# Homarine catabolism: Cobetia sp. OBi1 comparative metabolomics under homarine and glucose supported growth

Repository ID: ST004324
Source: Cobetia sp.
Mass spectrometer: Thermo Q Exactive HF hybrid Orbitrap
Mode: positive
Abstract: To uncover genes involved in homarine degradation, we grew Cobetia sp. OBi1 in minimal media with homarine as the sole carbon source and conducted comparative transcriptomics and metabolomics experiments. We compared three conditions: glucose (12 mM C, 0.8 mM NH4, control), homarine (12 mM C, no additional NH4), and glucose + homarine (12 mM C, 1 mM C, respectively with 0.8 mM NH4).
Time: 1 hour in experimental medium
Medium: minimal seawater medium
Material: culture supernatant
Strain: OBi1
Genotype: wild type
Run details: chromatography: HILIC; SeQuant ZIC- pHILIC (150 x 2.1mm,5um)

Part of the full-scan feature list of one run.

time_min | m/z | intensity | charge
17.10 | 125.038 | 1.3e5 | -
17.10 | 115.087 | 1.1e5 | -
17.10 | 71.061 | 1.1e5 | -
17.10 | 97.065 | 1.7e4 | -
17.12 | 411.990 | 1.9e4 | -
17.20 | 124.042 | 1.0e5 | -
17.22 | 223.945 | 1.8e4 | -
17.23 | 115.087 | 1.3e5 | -
17.23 | 136.950 | 5.1e4 | -
17.23 | 233.968 | 1.6e4 | -
17.25 | 211.952 | 1.6e4 | -
17.31 | 84.064 | 1.3e5 | -
17.33 | 453.903 | 1.8e4 | -
17.34 | 136.950 | 4.9e4 | -
17.34 | 302.115 | 2.1e4 | -
17.34 | 370.983 | 1.7e4 | -
17.38 | 124.087 | 1.5e5 | 1
17.39 | 84.064 | 1.3e5 | -
17.39 | 323.063 | 2.2e4 | -
17.39 | 244.024 | 1.7e4 | -
17.41 | 70.066 | 1.5e5 | -
17.41 | 75.101 | 1.4e5 | -
17.41 | 85.052 | 5.0e4 | -
17.41 | 107.061 | 3.7e4 | -
17.41 | 86.097 | 2.5e4 | -
17.41 | 106.066 | 2.1e4 | -
17.41 | 120.081 | 1.9e4 | -
17.41 | 188.128 | 1.6e4 | -
17.42 | 98.072 | 8.6e4 | -
17.42 | 96.056 | 8.5e4 | -
17.42 | 120.056 | 4.8e4 | -
17.42 | 159.023 | 2.7e4 | -
17.42 | 375.117 | 2.5e4 | -
17.42 | 84.081 | 2.4e4 | -
17.42 | 134.097 | 1.8e4 | -
17.42 | 148.112 | 1.8e4 | -
17.42 | 101.985 | 1.7e4 | -
17.42 | 227.212 | 1.7e4 | -
17.42 | 156.139 | 1.6e4 | -
17.44 | 113.046 | 2.1e4 | -
